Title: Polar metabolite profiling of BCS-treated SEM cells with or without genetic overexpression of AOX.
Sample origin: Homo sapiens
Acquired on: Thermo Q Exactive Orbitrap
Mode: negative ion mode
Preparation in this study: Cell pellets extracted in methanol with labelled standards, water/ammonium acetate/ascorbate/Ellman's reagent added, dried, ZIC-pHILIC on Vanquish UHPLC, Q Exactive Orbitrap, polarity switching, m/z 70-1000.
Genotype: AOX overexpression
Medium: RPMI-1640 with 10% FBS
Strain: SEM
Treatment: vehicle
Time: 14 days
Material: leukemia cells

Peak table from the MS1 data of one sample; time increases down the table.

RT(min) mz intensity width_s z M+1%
11.47 215.092 5.7e4 48 - -
11.49 335.043 1.9e5 14 1 18
11.49 123.999 9.6e5 14 - -
11.49 135.036 6.9e4 6 - -
11.49 154.996 5.8e4 8 - -
11.51 578.960 7.6e4 13 - -
11.52 426.069 2.7e5 23 1 15
11.52 197.912 1.3e5 17 - -
11.52 408.046 6.2e4 15 - -
11.57 219.968 1.2e5 20 - -
11.57 385.062 1.2e5 20 - -
11.57 168.981 1.1e5 11 - -
11.57 86.025 7.1e4 48 - -
11.59 643.119 1.2e5 11 1 33
11.59 123.999 9.8e5 6 - -
11.59 129.019 9.8e5 32 - -
11.59 87.009 3.9e5 9 - -
11.59 197.977 3.0e5 26 - -
11.59 367.052 2.6e5 26 - -
11.59 172.958 1.5e5 29 - -
11.59 277.056 7.4e4 26 - -
11.59 279.035 7.4e4 9 - -
11.59 745.089 6.2e4 11 - -
11.62 108.004 2.4e5 15 - -
11.62 744.086 2.2e5 12 - -
11.62 131.071 9.0e4 78 - -
11.62 175.016 8.3e4 12 - -
11.62 152.035 7.6e4 72 - -
11.62 126.020 6.9e4 26 - -
11.65 267.035 3.1e5 12 - -
11.65 371.538 1.4e5 9 - -
11.67 312.008 3.2e5 15 - -
11.67 390.981 1.0e6 10 1 12
11.67 123.999 1.0e6 12 - -
11.67 112.988 3.8e5 15 - -
11.67 393.048 2.1e5 14 1 15
11.67 409.099 1.6e5 12 - -
11.67 205.035 9.2e4 12 - -
11.67 153.990 7.0e4 29 - -
11.69 468.959 1.3e5 9 1 30
11.70 87.009 4.3e5 8 - -
11.70 389.985 2.3e5 11 - -
11.70 431.030 6.4e4 23 - -
11.70 426.056 6.0e4 6 - -
11.70 185.986 5.4e4 28 - -
11.72 427.053 2.4e5 8 - -
11.72 210.034 2.2e5 14 - -
11.72 100.988 1.6e5 15 - -
11.72 441.050 1.4e5 9 - -
11.72 617.956 7.3e4 13 - -
11.72 211.034 6.4e4 11 - -
11.72 235.027 5.5e4 6 - -
11.75 121.029 7.3e5 25 - -
11.75 307.011 3.2e5 10 1 12
11.75 281.015 1.4e5 18 - -
11.75 277.018 1.1e5 9 - -
11.75 306.015 9.7e4 8 - -
11.77 143.108 8.7e5 9 - -
11.77 321.008 2.1e5 12 - -
11.77 306.926 8.5e4 6 - -
11.77 345.058 7.6e4 9 - -
11.77 432.985 6.4e4 11 - -
11.80 210.972 8.6e5 12 - -
11.80 220.939 8.4e5 9 - -
11.80 200.965 3.8e5 11 - -
11.80 110.970 2.7e5 12 - -
11.80 148.955 2.2e5 9 - -
11.80 298.917 2.1e5 8 1 7
11.80 209.976 1.9e5 12 - -
11.80 289.949 1.3e5 11 - -
11.80 132.995 1.0e5 8 - -
11.80 312.943 9.5e4 8 1 9
11.80 614.151 8.2e4 14 - -
11.80 204.979 6.4e4 6 - -
11.80 111.045 6.1e4 69 - -
11.82 612.150 6.3e4 13 - -
11.83 288.949 1.3e6 12 - -
11.83 287.953 3.0e5 12 - -
11.83 588.076 1.9e5 10 1 21
11.83 290.947 1.7e5 9 1 8
11.83 116.983 1.6e5 20 - -
11.83 128.968 1.1e5 9 - -
11.83 166.975 1.0e5 11 - -
11.83 269.942 8.6e4 10 - -
11.83 198.954 7.9e4 34 - -
11.83 202.941 7.8e4 11 - -
11.83 365.931 7.0e4 10 - -
11.83 144.945 6.7e4 12 - -
11.83 305.069 6.3e4 11 - -
11.83 201.040 5.7e4 14 - -
11.83 215.056 5.6e4 18 - -
11.83 89.010 5.4e4 11 - -
11.85 270.939 2.9e5 12 - -
11.85 366.927 2.6e5 12 - -
11.85 611.147 2.2e5 14 - -
11.85 348.917 9.0e4 10 - -
11.85 265.020 6.1e5 17 - -
11.85 197.977 2.8e5 15 - -
11.85 273.006 1.9e5 9 - -
11.85 175.017 1.0e5 14 - -
11.85 175.032 9.7e4 23 - -
11.85 153.990 6.5e4 9 - -
11.85 154.003 6.2e4 18 - -
11.85 225.537 5.7e4 3 - -
11.85 154.994 5.6e4 22 - -
11.88 123.999 1.1e6 6 - -
11.88 143.108 9.7e5 11 - -
11.88 112.988 3.7e5 44 - -
11.88 74.991 2.4e5 188 - -
11.88 617.155 2.3e5 9 - -
11.88 93.001 1.1e5 75 - -
11.88 88.040 6.4e4 14 - -
11.90 96.960 4.4e5 6 - -
11.90 204.999 1.8e5 15 - -
11.90 452.082 1.3e5 9 - -
11.90 278.998 8.2e4 19 - -
11.95 89.024 8.6e5 12 - -
11.95 106.996 7.1e5 22 - -
11.95 409.043 6.4e5 11 - -
11.95 138.970 2.0e5 6 - -
11.95 113.061 8.7e4 77 - -
11.95 124.994 5.8e4 35 - -
11.95 116.080 5.7e4 23 - -
11.98 391.032 3.3e5 15 - -
11.98 408.046 1.5e5 12 - -
11.98 261.073 1.1e5 10 - -
11.98 98.956 8.5e4 11 - -
11.98 410.047 8.4e4 11 - -
11.98 398.967 7.6e4 12 - -
11.98 113.035 6.5e4 29 - -
12.00 390.036 8.4e4 12 - -
12.00 247.057 7.3e4 9 - -
12.00 194.928 5.3e5 8 - -
12.00 151.994 2.6e5 58 - -
12.00 216.909 2.6e5 8 - -
12.00 197.912 1.5e5 25 - -
12.00 602.904 1.2e5 11 1 22
12.00 153.990 7.8e4 9 - -
12.00 288.987 6.5e4 9 - -
12.03 463.004 3.1e5 6 1 19
12.03 381.048 2.3e5 12 1 13
12.03 272.992 2.2e5 7 - -
12.03 186.004 2.2e5 15 - -
12.03 198.061 1.4e5 17 - -
12.03 118.942 1.3e5 15 - -
12.03 111.020 1.1e5 20 - -
12.03 492.932 9.1e4 8 - -
12.03 174.937 8.9e4 11 - -
12.03 602.911 8.6e4 12 - -
12.03 252.915 8.3e4 5 - -
12.03 167.038 7.9e4 20 - -
12.03 380.052 7.1e4 9 - -
12.03 397.967 5.8e4 15 - -
12.06 143.108 8.5e5 6 - -
12.06 402.995 2.9e5 18 - -
12.06 506.928 1.6e5 13 - -
12.06 484.965 1.4e5 13 - -
12.06 142.014 1.2e5 14 - -
12.06 163.113 8.3e4 74 - -
12.06 217.018 6.7e4 11 - -
12.06 172.142 5.6e4 52 - -
12.08 293.051 1.1e5 11 - -
12.08 520.908 7.9e4 14 - -
12.08 504.930 9.9e5 15 1 26
12.08 216.015 8.9e5 14 - -
12.08 124.016 6.3e5 12 1 7
12.08 365.036 5.9e5 12 1 15
12.08 251.962 4.5e5 14 2 22
12.08 125.024 3.2e5 12 - -
12.08 123.009 2.9e5 14 - -
12.08 442.017 1.9e5 13 - -
12.08 363.038 1.3e5 14 - -
12.08 78.959 6.6e4 9 - -
12.10 392.904 6.1e4 17 - -
12.11 87.009 3.6e5 12 - -
12.11 198.059 1.4e5 6 - -
12.11 118.041 1.2e5 170 - -
12.11 526.912 9.8e4 11 - -
12.11 96.009 7.2e4 40 - -
12.11 252.960 7.1e4 10 - -
12.13 372.971 4.8e5 12 - -
12.13 375.038 9.9e4 12 - -
12.13 173.009 7.2e5 14 - -
12.13 351.057 2.0e5 11 - -
12.13 290.967 1.7e5 11 - -
12.13 415.955 1.3e5 14 - -
12.13 112.012 8.3e4 12 - -
12.16 193.024 1.9e5 14 - -
12.16 191.028 1.1e5 6 - -
12.16 450.948 6.7e4 13 - -
12.16 373.972 5.9e4 12 - -
12.18 294.993 2.9e5 15 1 7
12.18 163.025 2.1e5 14 - -
12.18 371.975 1.1e5 11 - -
12.18 293.997 9.2e4 14 - -
12.21 338.989 3.8e5 20 - -
12.21 212.989 1.5e5 12 - -
12.21 135.045 7.5e4 41 - -
12.21 145.087 6.8e4 69 - -
12.23 115.076 7.5e5 88 - -
12.23 207.015 2.6e5 17 - -
12.23 703.928 7.2e4 8 - -
12.23 229.976 6.7e4 8 - -
12.23 141.056 6.6e4 11 - -
12.23 137.940 5.6e4 71 - -
12.26 153.990 3.1e5 6 - -
12.26 154.994 2.8e5 17 - -
12.26 215.978 1.5e5 6 - -
12.26 317.935 7.6e4 5 - -
12.29 604.071 1.9e5 11 - -
12.29 464.991 1.3e5 4 - -
12.29 440.945 1.1e5 20 - -
12.29 259.961 8.2e4 9 - -
12.29 339.993 6.5e4 8 - -
12.29 237.871 6.1e4 5 - -
12.31 198.062 1.1e6 15 - -
12.31 197.908 5.2e5 5 - -
12.31 200.993 3.1e5 15 - -
12.31 251.470 2.6e5 17 - -
12.31 197.967 2.5e5 9 - -
12.31 333.046 1.3e5 18 - -
12.31 235.942 1.1e5 8 - -
12.31 227.129 8.2e4 5 - -
12.31 317.946 8.2e4 5 - -
12.31 414.971 6.3e4 5 - -
12.34 197.913 1.2e6 15 - -
12.34 153.990 6.9e5 5 - -
12.34 197.972 5.8e5 18 - -
12.34 107.991 4.0e5 17 - -
12.34 154.985 3.4e5 9 - -
12.34 98.490 2.1e5 14 - -
12.34 396.001 1.6e5 7 - -
12.34 277.056 1.1e5 14 - -
12.34 294.179 8.5e4 5 - -
12.34 429.032 8.4e4 5 - -
12.34 236.173 8.1e4 5 - -
12.34 317.936 7.8e4 5 - -
12.34 344.978 7.0e4 5 - -
12.36 481.977 9.8e5 17 - -
12.36 503.946 1.4e5 16 - -
12.36 136.994 1.0e6 15 - -
12.36 135.986 7.1e5 14 - -
12.36 154.996 6.3e5 11 - -
12.36 168.984 5.5e5 14 - -
12.36 247.009 5.0e5 5 - -
12.36 124.994 4.6e5 17 - -
12.36 139.994 3.4e5 14 - -
12.36 167.989 2.9e5 15 - -
12.36 96.969 2.7e5 6 - -
12.36 125.007 2.6e5 11 - -
12.36 460.900 2.5e5 8 - -
12.36 109.007 2.3e5 15 - -
12.36 185.118 2.2e5 55 - -
12.36 201.986 2.0e5 11 - -
12.36 109.999 1.2e5 17 - -
12.36 94.995 1.2e5 14 - -
12.36 229.976 1.0e5 6 - -
12.36 220.147 9.5e4 3 - -
12.36 411.995 8.9e4 5 - -
12.36 540.854 8.3e4 5 - -
12.36 459.905 7.9e4 12 - -
12.39 418.963 9.7e5 14 - -
12.39 212.002 7.3e5 24 - -
12.39 154.003 6.5e5 12 - -
12.39 107.999 6.4e5 14 - -
12.39 138.986 4.8e5 17 - -
12.39 108.992 4.5e5 15 - -
12.39 214.985 2.5e5 20 - -
12.39 96.004 1.8e5 9 - -
12.39 123.009 1.7e5 17 - -
12.39 126.986 1.7e5 14 - -
12.39 639.940 1.3e5 15 - -
12.39 275.964 1.2e5 12 - -
12.39 269.248 1.2e5 8 - -
12.39 420.958 1.2e5 12 - -
12.39 299.044 1.1e5 8 - -
12.39 402.011 1.1e5 11 - -
12.39 259.961 1.1e5 5 - -
12.39 380.052 8.8e4 8 - -
12.39 250.144 8.4e4 5 - -
12.39 297.082 7.9e4 5 - -
12.41 226.018 6.4e5 23 - -
12.41 80.965 5.8e5 206 - -
12.41 154.002 4.3e5 15 - -
12.41 197.908 3.6e5 11 - -
12.41 128.035 3.1e5 391 - -
12.41 154.048 2.8e5 14 - -
12.41 381.048 2.2e5 12 - -
12.41 419.966 1.9e5 12 - -
12.41 130.023 1.5e5 12 - -
12.41 364.991 1.5e5 14 - -
12.41 633.924 8.6e4 11 - -
12.41 640.943 7.9e4 8 1 20
12.41 257.981 7.0e4 5 - -
12.41 279.233 6.4e4 5 - -
12.44 458.902 3.7e5 28 - -
12.44 96.970 2.6e5 188 - -
12.44 71.014 1.6e5 323 - -
12.44 123.994 1.5e5 6 - -
12.44 288.917 1.5e5 20 - -
12.44 220.147 1.0e5 8 - -
12.44 359.025 9.3e4 8 - -
12.44 617.944 8.8e4 5 - -
12.44 368.999 8.7e4 5 - -
12.44 253.944 7.8e4 12 - -
12.44 434.934 7.1e4 14 - -
12.44 393.986 6.5e4 8 - -
12.44 385.063 5.8e4 5 - -
12.46 219.968 5.8e5 23 - -
12.46 227.021 1.4e5 5 - -
12.46 161.036 1.1e5 37 - -
12.46 157.051 1.0e5 323 - -
12.46 257.239 6.3e4 5 - -
12.49 304.079 2.0e5 9 1 6
12.49 174.012 1.4e5 8 - -
12.49 187.098 1.4e5 71 - -
12.49 96.960 1.4e5 23 - -
12.49 96.977 9.9e4 322 - -
12.49 167.038 7.6e4 37 - -
12.49 113.061 7.5e4 323 - -
12.49 224.028 7.3e4 5 - -
12.49 354.960 6.6e4 9 - -
12.51 201.113 1.0e5 322 - -
12.51 205.160 9.8e4 322 - -
12.51 223.134 8.1e4 5 - -
12.51 500.972 8.1e4 5 - -
12.51 170.995 8.0e4 11 - -
12.51 145.087 6.6e4 219 - -
12.51 276.983 6.2e4 11 - -
12.51 251.971 5.6e4 8 - -
12.54 143.108 8.7e5 32 1 10
12.54 351.057 1.4e5 11 - -
12.54 349.041 1.3e5 11 - -
12.54 169.087 1.2e5 329 - -
12.54 159.066 1.2e5 317 - -
12.54 339.057 1.1e5 10 - -
12.54 149.009 1.1e5 322 - -
12.54 198.065 9.2e4 6 - -
12.54 154.048 8.0e4 8 - -
12.54 171.987 5.8e4 9 - -
12.57 248.973 3.4e5 230 - -
12.57 319.031 2.8e5 12 1 16
12.57 286.919 2.8e5 15 - -
12.57 154.004 1.5e5 12 - -
12.57 229.976 8.9e4 26 - -
12.57 116.035 8.6e4 314 - -
12.57 150.002 7.9e4 319 - -
12.57 112.012 5.5e4 17 - -
12.59 173.082 1.0e5 292 - -
12.59 133.087 7.2e4 319 - -
12.59 175.032 5.8e4 6 - -
12.62 185.118 1.2e5 322 - -
12.62 213.186 1.1e5 323 - -
12.62 177.029 1.1e5 110 - -
12.62 98.025 1.1e5 331 - -
12.62 166.015 8.4e4 50 - -
12.62 155.108 8.0e4 59 - -
12.62 131.071 7.0e4 317 - -
12.62 173.118 6.8e4 313 - -
12.62 81.046 5.7e4 9 - -
12.64 89.024 7.9e5 321 - -
12.64 461.057 1.2e5 14 - -
12.64 139.023 1.2e5 183 - -
12.64 503.981 8.5e4 24 1 30
12.64 242.176 6.5e4 233 - -
12.66 565.098 7.3e4 24 - -
12.67 147.030 4.3e5 244 - -
12.67 367.052 1.3e5 73 - -
12.67 422.087 6.7e4 8 1 10
12.67 187.061 5.9e4 119 - -
12.67 516.965 5.4e4 15 - -
12.69 137.036 8.5e4 320 - -
12.75 427.054 6.0e4 14 - -
12.77 116.983 8.7e5 19 - -
12.77 125.024 3.3e5 20 - -
12.77 87.009 3.1e5 313 - -
12.77 183.103 9.9e4 322 - -
12.77 169.015 7.4e4 23 - -
12.80 172.025 5.1e5 20 - -
12.80 392.047 2.6e5 20 - -
12.82 337.041 1.1e5 12 1 16
12.82 97.029 8.2e4 28 - -
12.85 129.019 9.2e5 20 - -
12.87 199.134 7.1e4 316 - -
12.90 312.036 7.3e5 15 1 10
12.90 356.026 8.9e4 12 - -
12.90 127.040 5.9e4 319 - -
12.90 419.871 5.5e4 22 - -
12.93 112.988 2.6e5 141 - -
12.93 170.028 6.6e4 317 - -
12.93 386.033 5.6e4 11 - -
12.95 162.893 3.7e5 33 - -
12.95 543.951 3.0e5 19 1 27
12.95 156.895 2.1e5 33 - -
12.95 158.893 1.4e5 31 - -
12.95 442.017 6.6e4 24 - -
12.97 521.983 7.4e5 17 1 13
12.97 579.028 1.9e5 11 1 20
12.98 240.871 1.0e6 31 - -
12.98 237.871 6.7e5 28 - -
